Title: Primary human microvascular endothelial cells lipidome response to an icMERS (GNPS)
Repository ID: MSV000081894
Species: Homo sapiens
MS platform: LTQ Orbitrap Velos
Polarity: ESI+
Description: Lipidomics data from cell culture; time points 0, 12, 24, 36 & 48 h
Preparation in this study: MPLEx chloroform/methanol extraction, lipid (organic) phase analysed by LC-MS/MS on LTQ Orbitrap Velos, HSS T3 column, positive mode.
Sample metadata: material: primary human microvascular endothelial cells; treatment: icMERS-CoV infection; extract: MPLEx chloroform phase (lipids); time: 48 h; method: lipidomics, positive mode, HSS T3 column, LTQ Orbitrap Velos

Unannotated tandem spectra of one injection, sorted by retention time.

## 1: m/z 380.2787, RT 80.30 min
362.237[100]
363.168[50]
321.382[17]
296.266[15]
306.199[13]
276.957[13]
239.944[11]
156.095[11]
154.166[11]
151.060[11]

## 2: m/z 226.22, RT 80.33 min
208.248[100]
209.192[57]
185.062[27]
152.194[26]
193.243[18]
58.035[17]
168.164[17]
184.188[13]
170.172[6]
155.200[6]

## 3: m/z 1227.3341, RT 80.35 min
1211.481[100]
1210.393[6]
1175.554[4]

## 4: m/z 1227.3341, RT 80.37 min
1210.441[100]
1209.680[15]

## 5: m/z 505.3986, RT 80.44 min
487.483[100]
446.838[28]
496.946[22]
486.757[19]
469.068[16]
488.366[15]
174.064[13]
417.781[11]
282.283[9]
249.016[9]

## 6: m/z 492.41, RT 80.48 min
447.354[100]
475.484[92]
474.369[81]
434.178[60]
432.162[37]
420.935[26]
457.499[23]
483.798[20]
270.283[19]
380.326[18]

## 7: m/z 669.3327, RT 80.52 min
652.242[100]
295.203[88]
339.998[39]
552.552[39]
650.795[19]
550.843[10]
277.326[10]
311.359[5]
151.096[4]
538.792[4]

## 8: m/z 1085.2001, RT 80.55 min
1068.217[100]
1067.246[38]
605.567[16]
1050.547[10]
451.461[6]
832.718[5]
758.936[5]
1066.587[5]
535.354[5]
437.461[4]

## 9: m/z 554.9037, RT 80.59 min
537.860[100]
536.701[26]
297.365[6]
298.323[3]

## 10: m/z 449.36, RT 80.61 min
290.153[100]
291.137[92]
289.118[35]
308.192[35]
99.076[32]
309.197[29]
431.394[25]
391.076[10]
149.125[9]
307.222[9]

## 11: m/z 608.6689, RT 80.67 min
590.805[100]
591.797[50]
352.471[24]
296.375[20]

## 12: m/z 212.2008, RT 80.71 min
152.108[100]
195.192[62]
100.136[59]
153.139[29]
179.207[9]
114.133[8]
136.171[7]
149.149[6]
139.179[4]
183.192[4]

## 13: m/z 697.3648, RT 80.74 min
680.245[100]
323.305[97]
580.713[29]
678.876[17]
340.093[17]
566.774[5]
661.468[4]
425.348[4]
303.734[4]
680.909[4]

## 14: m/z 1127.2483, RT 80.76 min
1110.240[100]
1109.346[38]
1108.308[7]
1067.228[7]
896.012[6]
521.442[6]
1097.354[6]
728.734[5]
1101.338[5]
566.676[4]

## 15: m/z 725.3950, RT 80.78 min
608.758[100]
351.399[83]
708.569[35]
333.399[31]
707.909[29]
706.991[28]
340.084[15]
666.648[13]
364.204[12]
627.858[11]

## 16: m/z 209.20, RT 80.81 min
149.032[100]
191.039[82]
167.086[51]
182.221[10]

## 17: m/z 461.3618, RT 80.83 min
289.105[100]
303.128[76]
141.134[69]
155.158[54]
307.193[42]
321.254[31]
149.011[14]
83.095[7]
443.483[7]
403.338[4]

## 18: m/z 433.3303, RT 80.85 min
275.077[100]
289.089[89]
141.085[73]
127.081[54]
149.094[24]
293.165[20]
307.218[19]
99.098[13]
415.424[6]
321.010[5]

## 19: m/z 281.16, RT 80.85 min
150.026[100]
151.028[99]
149.023[73]
281.159[29]
252.225[17]
259.930[14]
176.117[13]
119.910[12]

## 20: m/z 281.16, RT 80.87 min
207.173[100]
206.088[45]
205.159[27]
263.294[18]
150.126[14]
151.082[12]
149.108[10]
264.274[8]
245.264[3]

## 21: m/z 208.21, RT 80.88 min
182.190[100]
100.112[97]

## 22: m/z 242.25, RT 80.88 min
199.966[100]
196.170[36]
242.253[31]
130.159[30]
181.980[21]
183.976[20]
156.102[10]
182.985[8]

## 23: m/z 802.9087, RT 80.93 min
802.911[100]
803.339[1]
803.270[1]
803.408[1]
803.143[1]
803.198[1]
802.614[1]
802.552[1]

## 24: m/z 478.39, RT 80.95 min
419.852[100]
360.839[26]
102.128[25]
322.915[18]
304.904[18]
167.994[7]
103.131[6]
418.856[5]
263.903[3]

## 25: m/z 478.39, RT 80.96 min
460.406[100]
461.340[35]
418.816[29]
420.118[29]
433.403[23]
469.462[15]
167.992[13]
434.231[10]
436.804[10]
421.338[10]

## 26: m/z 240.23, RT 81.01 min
180.136[100]
182.093[95]
181.090[92]
194.067[90]
223.271[42]
141.148[42]
154.167[24]
155.107[16]
208.175[15]
137.023[8]

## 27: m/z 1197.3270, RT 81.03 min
1179.652[100]
1180.335[73]
1167.296[65]
1155.131[58]
1065.767[46]
1149.471[42]
1107.028[41]
1160.572[39]
1138.355[38]
619.702[37]

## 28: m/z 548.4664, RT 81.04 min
490.333[100]
264.267[27]
206.945[25]
144.188[25]
378.377[24]
164.130[21]

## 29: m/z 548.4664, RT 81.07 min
490.323[100]
530.529[74]
531.430[74]
491.370[29]
489.340[21]
282.931[20]
471.338[16]
305.068[15]
306.216[15]
478.581[12]

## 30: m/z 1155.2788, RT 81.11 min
1137.756[100]
935.940[31]
1119.515[23]
577.978[21]
363.673[18]
1111.643[16]
1138.554[15]
1053.301[13]
356.329[11]
1081.130[11]

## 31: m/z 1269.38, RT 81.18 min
1252.462[100]
1251.477[4]
1234.552[3]

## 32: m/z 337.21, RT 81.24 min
319.345[100]
320.244[33]
282.327[13]
309.316[13]
184.223[13]
277.339[12]
163.045[12]
274.915[12]
109.064[9]
94.951[9]

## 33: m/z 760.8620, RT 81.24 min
760.862[100]
184.073[14]
284.332[1]

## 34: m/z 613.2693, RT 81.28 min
596.249[100]
239.229[26]
595.622[16]
594.472[8]
358.153[7]
553.481[6]
264.325[6]
340.001[6]
357.227[4]
356.112[3]

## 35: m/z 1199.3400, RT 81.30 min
1182.102[100]
1181.470[79]
647.534[53]
429.487[50]
1179.626[46]
831.070[45]
737.753[40]
976.960[38]
1168.583[37]
1159.376[36]

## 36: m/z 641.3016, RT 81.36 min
624.115[100]
267.283[41]
340.037[18]
622.757[12]
524.658[8]
583.155[6]
249.233[5]
137.092[4]

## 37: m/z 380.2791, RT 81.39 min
362.297[100]
363.286[21]
371.395[14]
344.358[13]
321.247[11]
266.320[9]
280.151[9]
173.055[9]
255.151[8]
319.169[8]

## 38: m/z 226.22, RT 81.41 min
166.068[100]
180.139[88]
209.261[76]
208.229[72]
184.975[39]
169.202[29]
58.048[17]
181.102[14]
152.156[14]
155.118[13]

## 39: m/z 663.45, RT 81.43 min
607.436[100]
551.418[16]
646.874[14]

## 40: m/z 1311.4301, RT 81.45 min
1294.563[100]
1293.571[19]
1258.641[8]
1282.168[6]
1114.586[5]
1276.552[5]
1235.822[4]
967.596[4]
649.839[3]

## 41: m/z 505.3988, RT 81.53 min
505.401[100]
487.527[76]
488.408[56]
489.047[32]
267.299[30]
235.160[29]
423.287[22]
391.343[19]
449.029[18]
478.207[18]

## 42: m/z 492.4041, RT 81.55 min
475.329[100]
447.185[93]
474.271[74]
434.377[42]
179.119[30]
432.167[18]
374.241[16]
480.310[15]
476.354[15]
349.187[15]

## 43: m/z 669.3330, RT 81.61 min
295.353[100]
652.462[88]
552.681[33]
651.483[29]
340.141[27]
650.345[14]
550.988[6]
534.798[6]
283.332[5]
609.680[5]

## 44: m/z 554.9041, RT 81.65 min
537.798[100]
536.643[22]
297.332[8]
535.664[4]
497.393[3]

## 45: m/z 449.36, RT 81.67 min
141.107[100]
291.247[85]
290.212[78]
142.159[71]
289.225[42]
309.256[35]
308.219[23]
431.362[18]
100.135[17]
432.426[11]

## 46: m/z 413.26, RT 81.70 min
301.162[100]
395.419[36]
189.169[10]
302.199[10]
354.130[10]
313.071[10]
396.365[8]
328.991[7]
394.813[7]
171.175[7]

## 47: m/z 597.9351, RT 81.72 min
581.438[100]
580.581[83]
579.452[44]
537.992[38]
539.682[36]
383.234[29]
540.590[22]
469.228[22]
385.327[20]
327.261[19]

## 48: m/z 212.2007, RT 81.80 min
195.166[100]
152.120[55]
166.160[43]
86.014[40]
154.141[23]
171.012[21]
153.079[20]
138.114[16]
178.159[8]
189.176[8]

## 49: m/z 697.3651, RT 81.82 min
680.205[100]
340.018[36]
580.736[36]
678.650[21]
639.572[7]
637.549[5]
552.673[5]
612.471[4]
566.759[4]
214.243[4]

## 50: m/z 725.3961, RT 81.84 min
608.838[100]
708.234[78]
333.378[22]
666.685[21]
340.020[20]
707.034[14]
627.633[13]
364.283[13]
365.386[9]
362.383[9]

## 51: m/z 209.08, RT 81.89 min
149.024[100]
190.997[74]
167.041[41]
139.145[6]

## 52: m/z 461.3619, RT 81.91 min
289.101[100]
303.109[87]
141.133[83]
155.201[67]
307.203[41]
99.136[39]
85.110[33]
321.207[33]
149.048[14]
83.107[9]

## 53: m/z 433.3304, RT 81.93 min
289.093[100]
275.154[93]
141.183[79]
127.065[64]
85.080[43]
293.153[32]
307.297[27]
149.004[20]
99.116[17]
320.912[6]

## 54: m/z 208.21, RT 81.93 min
100.112[100]

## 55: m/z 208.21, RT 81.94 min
180.186[100]
182.233[47]
191.207[32]
167.113[29]
190.193[22]
151.178[13]
163.123[12]
68.950[10]
121.132[9]
168.072[5]

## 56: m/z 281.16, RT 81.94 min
150.026[100]
151.029[93]
149.023[74]
251.983[23]
241.988[23]
281.159[20]
137.155[13]

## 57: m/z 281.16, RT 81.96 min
207.129[100]
206.046[48]
205.038[21]
150.105[13]
263.230[12]
149.123[10]
151.079[10]
264.295[7]
245.247[5]

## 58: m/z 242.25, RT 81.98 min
182.116[100]
196.190[47]
224.062[39]
183.074[26]
225.220[26]
198.126[13]
197.251[11]
169.192[9]
127.088[5]
212.214[5]

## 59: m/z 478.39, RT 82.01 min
419.853[100]
360.839[27]
102.128[24]
322.914[21]
304.904[21]
167.994[7]
103.131[5]
263.903[4]
418.858[4]

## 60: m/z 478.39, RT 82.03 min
460.378[100]
461.457[66]
419.235[33]
420.211[17]
469.751[13]
450.378[12]
436.667[9]
317.179[9]
418.024[9]
283.301[9]

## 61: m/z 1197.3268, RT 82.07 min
1179.271[100]
1180.359[84]
578.828[22]
1137.160[19]
491.948[18]
1173.349[18]
1165.625[14]
925.281[14]
1135.286[13]
1138.946[13]

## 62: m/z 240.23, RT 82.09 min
180.134[100]
182.062[90]
181.103[66]
223.205[40]
222.189[30]
141.156[29]
140.171[12]
192.143[8]
207.245[7]
204.225[7]

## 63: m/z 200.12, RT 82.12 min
140.076[100]
154.108[32]
103.110[30]
183.228[27]
58.075[24]
123.161[18]
140.986[17]
165.098[15]
70.977[9]
137.146[8]

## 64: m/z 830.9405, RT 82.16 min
830.942[100]
184.074[1]

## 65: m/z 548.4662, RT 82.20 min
530.461[100]
531.545[74]
490.463[45]
475.417[24]
503.379[17]
491.406[16]
532.198[15]
489.689[13]
305.182[12]
222.267[11]

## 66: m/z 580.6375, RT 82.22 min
562.619[100]
563.629[76]
324.356[23]
296.313[15]
352.407[11]
268.304[9]
301.189[7]
312.261[5]

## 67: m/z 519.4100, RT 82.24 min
501.519[100]
502.320[64]
459.507[43]
484.545[19]
435.225[19]
461.335[18]
329.104[17]
393.456[14]
241.148[12]
337.411[12]

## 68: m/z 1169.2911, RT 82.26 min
1152.391[100]
1151.418[59]
1110.028[38]
734.956[32]
1082.304[25]
938.924[24]
993.753[19]
1056.338[17]
1134.219[17]
755.742[15]

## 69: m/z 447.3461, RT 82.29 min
289.098[100]
141.123[88]
307.176[35]
99.103[20]
149.002[7]

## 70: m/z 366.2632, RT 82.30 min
349.304[100]
309.117[76]
348.359[73]
322.674[64]
331.356[54]
306.270[49]
308.363[48]
340.139[44]
307.266[40]
226.165[28]

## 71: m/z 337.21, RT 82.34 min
319.237[100]
165.208[28]
320.365[24]
147.012[15]
279.138[15]
189.207[15]
307.081[14]
101.137[11]
293.361[10]
179.138[8]

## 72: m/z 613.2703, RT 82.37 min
596.281[100]
595.031[23]
339.972[15]
358.205[10]
555.409[8]
594.079[5]
284.338[5]
578.746[3]
357.180[3]
434.071[3]

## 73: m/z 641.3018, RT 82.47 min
624.152[100]
267.303[58]
340.092[24]
622.656[8]
524.933[6]
624.781[4]
249.164[4]

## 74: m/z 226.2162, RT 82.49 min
180.210[100]
100.131[62]
166.207[56]
169.198[43]
185.050[24]
140.184[23]
164.214[15]
181.230[11]
191.016[7]
198.172[5]

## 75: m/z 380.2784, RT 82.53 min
362.249[100]
363.242[49]
321.354[48]
334.266[43]
236.252[40]
271.073[37]
324.283[37]
345.407[37]
319.275[29]
322.004[24]

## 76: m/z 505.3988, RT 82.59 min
487.396[100]
488.251[41]
497.318[37]
447.270[36]
445.359[35]
334.654[25]
469.473[23]
489.039[22]
331.232[19]
474.963[17]

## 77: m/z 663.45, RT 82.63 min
607.386[100]
551.309[17]
646.797[7]

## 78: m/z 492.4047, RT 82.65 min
447.442[100]
475.426[79]
474.555[58]
432.221[45]
434.243[41]
476.401[25]
421.940[19]
449.490[18]
307.012[16]
431.383[15]

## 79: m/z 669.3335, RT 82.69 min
652.227[100]
295.273[65]
340.033[36]
552.714[17]
650.982[9]
283.313[9]
311.359[7]
277.253[5]
550.771[5]
436.126[5]

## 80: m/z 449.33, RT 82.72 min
291.249[100]
141.115[91]
290.270[83]
142.119[58]
289.252[38]
309.203[37]
308.214[35]
431.464[9]
149.179[6]
391.304[6]

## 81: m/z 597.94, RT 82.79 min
580.619[100]
581.441[73]
540.528[64]
553.006[50]
537.435[48]
539.502[48]
469.249[35]
485.234[29]
427.315[24]
564.793[22]

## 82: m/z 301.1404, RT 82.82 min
240.282[100]
283.318[69]
284.155[33]
273.160[27]
245.133[24]
217.000[24]
282.327[23]
170.982[17]
173.135[13]
259.250[13]

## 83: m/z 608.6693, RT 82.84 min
590.682[100]
591.684[56]
352.381[23]
296.334[21]
353.375[6]

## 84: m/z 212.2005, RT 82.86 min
194.064[100]
152.164[74]
195.215[54]
58.081[47]
179.232[30]
123.091[30]
153.052[24]
180.212[18]
183.195[16]
196.183[10]

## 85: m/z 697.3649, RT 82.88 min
323.320[100]
679.880[53]
680.549[45]
305.332[23]
340.081[22]
580.775[21]
678.848[15]
552.787[7]
639.447[6]
678.112[6]

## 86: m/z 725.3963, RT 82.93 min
351.308[100]
708.489[83]
608.787[83]
707.680[31]
666.572[28]
364.401[17]
706.798[16]
340.000[15]
717.614[12]
627.745[12]

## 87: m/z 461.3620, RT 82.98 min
289.113[100]
141.092[81]
303.109[78]
155.125[60]
99.109[39]
307.190[37]
321.237[33]
85.111[33]
149.112[15]
83.120[8]

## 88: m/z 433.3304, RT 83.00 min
275.091[100]
289.150[95]
141.118[77]
127.102[75]
85.110[40]
293.126[35]
307.221[30]
149.013[25]
99.128[16]
415.333[9]

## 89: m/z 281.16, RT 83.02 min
207.100[100]
206.109[48]
205.103[24]
149.088[14]
151.035[14]
150.140[9]
263.155[7]
246.226[5]
264.316[5]
235.230[4]

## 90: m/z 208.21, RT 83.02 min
100.111[100]
182.190[91]

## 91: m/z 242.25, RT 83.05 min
184.117[100]
182.053[55]
101.139[36]
183.091[24]
225.264[15]
224.203[14]
200.030[14]
181.230[7]
156.135[3]
199.232[3]

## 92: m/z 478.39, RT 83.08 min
419.853[100]
360.839[26]
304.904[21]
102.128[20]
322.914[20]
167.994[6]
418.857[5]
103.131[4]
263.900[4]

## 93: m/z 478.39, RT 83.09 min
460.484[100]
420.186[95]
461.362[68]
421.182[35]
419.071[33]
418.274[33]
296.317[22]
168.069[20]
242.265[20]
435.316[17]

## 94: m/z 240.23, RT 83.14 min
181.121[100]
182.125[94]
180.142[90]
222.198[80]
100.124[67]
194.230[60]
141.169[22]
164.185[21]
166.172[17]
183.165[15]

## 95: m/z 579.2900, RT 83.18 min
301.156[100]
562.684[45]
324.379[6]
571.013[5]
560.786[4]
561.572[4]

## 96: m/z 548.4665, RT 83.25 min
530.656[100]
531.411[94]
490.278[48]
489.380[29]
211.198[18]
513.842[18]
491.373[15]
352.346[14]
418.318[12]
306.224[12]

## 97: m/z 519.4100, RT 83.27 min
461.458[100]
459.336[86]
501.458[83]
503.228[50]
502.533[49]
483.576[34]
445.387[32]
365.376[31]
484.429[26]
403.671[25]

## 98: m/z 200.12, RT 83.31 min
183.130[100]
140.088[41]
159.103[28]
154.203[20]
137.028[11]
147.066[10]
85.082[9]
123.160[5]
110.109[3]
165.138[3]

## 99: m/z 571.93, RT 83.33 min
555.447[100]
554.530[82]
553.626[56]
562.879[50]
431.207[45]
563.559[43]
432.118[39]
514.429[38]
513.477[27]
411.330[26]

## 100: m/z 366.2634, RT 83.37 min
348.267[100]
309.156[84]
349.303[68]
268.296[32]
306.281[26]
321.232[25]
331.372[23]
267.273[14]
307.338[13]
325.110[12]

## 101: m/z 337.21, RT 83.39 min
319.354[100]
320.348[47]
295.161[25]
277.241[21]
135.108[18]
163.149[15]
235.226[14]
268.310[14]
109.109[13]
221.185[13]

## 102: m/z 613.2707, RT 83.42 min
596.413[100]
239.267[44]
340.065[29]
595.648[28]
594.679[13]
355.099[12]
554.335[9]
555.424[7]
550.618[7]
357.102[7]

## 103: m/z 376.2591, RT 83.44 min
359.192[100]
358.254[66]
302.247[34]
293.289[34]
209.217[14]
316.042[12]
301.072[10]
345.291[10]
341.277[9]
321.180[9]

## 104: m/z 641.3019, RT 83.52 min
624.231[100]
267.227[48]
339.968[19]
622.779[10]
249.259[6]
583.410[5]
524.603[5]

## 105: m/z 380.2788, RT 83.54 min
362.444[100]
363.183[58]
345.386[21]
295.042[18]
166.089[17]
209.043[16]
338.175[16]
335.339[15]
321.269[15]
267.230[14]

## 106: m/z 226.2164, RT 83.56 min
208.097[100]
166.163[79]
180.146[78]
100.125[50]
169.210[39]
167.169[32]
193.219[28]
86.104[23]
164.215[23]
185.072[21]

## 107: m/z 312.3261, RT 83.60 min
294.284[100]
253.217[66]
295.242[47]
257.217[26]
183.126[26]
254.195[24]
280.178[22]
226.155[20]
271.273[14]
95.134[14]

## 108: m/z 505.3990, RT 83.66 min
487.923[100]
497.192[71]
447.413[39]
461.403[30]
445.466[26]
463.496[26]
392.335[19]
412.864[17]
469.484[17]
459.459[16]

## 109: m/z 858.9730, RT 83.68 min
858.972[100]
858.621[1]
859.307[1]
859.382[1]
858.546[1]
858.697[1]
859.459[1]
859.230[1]
858.469[1]
858.394[1]

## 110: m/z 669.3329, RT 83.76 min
295.309[100]
652.431[85]
651.542[43]
339.992[32]
552.732[12]
277.297[12]
551.018[11]
283.230[10]
311.329[6]
649.997[6]

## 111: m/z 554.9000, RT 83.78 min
537.796[100]
536.666[26]
495.053[7]
470.346[7]
497.362[4]

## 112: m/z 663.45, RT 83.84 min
551.329[100]
495.266[77]
607.391[47]
663.453[8]
439.203[6]

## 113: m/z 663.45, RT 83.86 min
607.386[100]
551.312[16]
646.722[8]

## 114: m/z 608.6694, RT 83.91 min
590.803[100]
591.777[53]
296.365[18]
552.442[6]
297.367[5]

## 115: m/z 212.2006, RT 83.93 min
141.112[100]
194.145[65]
57.968[52]
195.240[46]
166.192[44]
152.192[38]
155.153[30]
123.146[27]
126.133[23]
140.064[19]

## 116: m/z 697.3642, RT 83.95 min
323.322[100]
680.468[56]
679.842[33]
580.740[28]
339.948[20]
311.329[16]
305.267[13]
678.809[8]
638.485[6]
566.527[6]

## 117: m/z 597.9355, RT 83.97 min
580.494[100]
537.918[98]
581.576[74]
562.527[33]
539.552[27]
458.293[22]
426.523[21]
570.437[19]
579.715[17]
517.474[17]

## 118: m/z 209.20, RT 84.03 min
149.023[100]
191.010[88]
167.012[51]
182.165[13]
139.164[8]
